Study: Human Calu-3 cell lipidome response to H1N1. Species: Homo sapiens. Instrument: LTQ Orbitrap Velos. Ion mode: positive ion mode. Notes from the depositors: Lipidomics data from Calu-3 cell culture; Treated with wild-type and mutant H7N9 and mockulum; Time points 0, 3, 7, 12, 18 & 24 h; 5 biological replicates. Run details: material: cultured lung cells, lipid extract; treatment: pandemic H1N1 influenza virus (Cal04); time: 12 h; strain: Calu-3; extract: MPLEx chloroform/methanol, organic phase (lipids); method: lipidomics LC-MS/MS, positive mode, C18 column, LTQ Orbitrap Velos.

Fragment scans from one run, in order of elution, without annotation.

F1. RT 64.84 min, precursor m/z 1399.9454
"mz","Rel. Int."
"550.448","39"
"706.609","44"
"812.672","62"
"824.523","97"
"835.737","41"
"850.555","67"
"852.596","53"
"859.652","37"
"965.608","52"
"1056.521","35"
"1309.085","43"
"1340.123","84"
"1365.379","65"
"1382.230","100"

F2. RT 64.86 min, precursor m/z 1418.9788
"mz","Rel. Int."
"800.514","100"
"843.720","46"
"844.508","84"
"852.754","64"
"854.639","57"
"871.493","94"
"873.422","61"
"897.496","84"
"898.639","74"
"1216.040","51"
"1247.212","59"
"1375.103","43"
"1401.560","76"
"1409.635","50"

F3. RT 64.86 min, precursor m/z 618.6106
"mz","Rel. Int."
"250.249","13"
"252.265","15"
"264.265","100"
"268.259","2"
"282.275","19"
"354.368","3"

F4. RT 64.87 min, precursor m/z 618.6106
"mz","Rel. Int."
"250.191","9"
"264.228","65"
"282.199","6"
"354.337","6"
"588.646","18"
"600.637","100"
"601.582","2"

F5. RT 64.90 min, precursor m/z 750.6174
"mz","Rel. Int."
"183.990","100"
"184.987","29"
"185.974","13"
"361.328","8"
"364.203","26"
"387.324","11"
"390.255","32"
"565.632","5"
"609.512","8"
"626.538","6"
"627.552","6"
"705.508","23"
"707.597","10"
"732.503","13"

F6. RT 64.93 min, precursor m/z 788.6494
"mz","Rel. Int."
"184.042","100"
"505.374","12"
"506.611","7"
"515.728","4"
"524.472","6"
"579.685","11"
"664.832","16"
"691.008","4"
"728.537","8"
"729.677","5"
"731.214","4"
"770.980","13"
"771.721","5"
"772.999","7"

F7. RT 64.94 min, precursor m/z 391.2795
"mz","Rel. Int."
"93.028","8"
"135.094","8"
"182.154","12"
"183.192","9"
"233.214","8"
"257.177","9"
"294.327","100"
"295.172","7"
"305.341","7"
"323.199","6"
"333.379","7"
"363.085","7"
"373.352","27"
"374.740","5"

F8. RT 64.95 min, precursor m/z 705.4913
"mz","Rel. Int."
"184.071","22"
"185.074","2"
"327.073","27"
"453.212","69"
"579.352","100"
"705.491","70"

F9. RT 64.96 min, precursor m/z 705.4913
"mz","Rel. Int."
"453.231","11"
"579.376","100"
"580.364","6"

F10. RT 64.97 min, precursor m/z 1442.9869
"mz","Rel. Int."
"796.748","52"
"826.840","73"
"863.634","48"
"865.483","44"
"867.486","69"
"882.467","45"
"1101.078","49"
"1187.834","72"
"1360.950","64"
"1383.161","65"
"1384.104","100"
"1396.206","52"
"1407.299","87"
"1425.300","88"

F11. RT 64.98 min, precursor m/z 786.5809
"mz","Rel. Int."
"183.995","100"
"215.208","11"
"294.359","9"
"405.478","9"
"489.586","13"
"533.045","10"
"534.515","12"
"591.303","9"
"649.851","11"
"727.533","27"
"728.997","11"
"758.659","9"
"768.702","51"
"774.152","8"

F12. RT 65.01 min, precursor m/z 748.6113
"mz","Rel. Int."
"184.081","100"
"185.048","11"
"364.361","3"
"388.307","2"
"443.521","2"
"463.295","3"
"511.435","3"
"566.656","3"
"730.691","4"
"731.814","6"
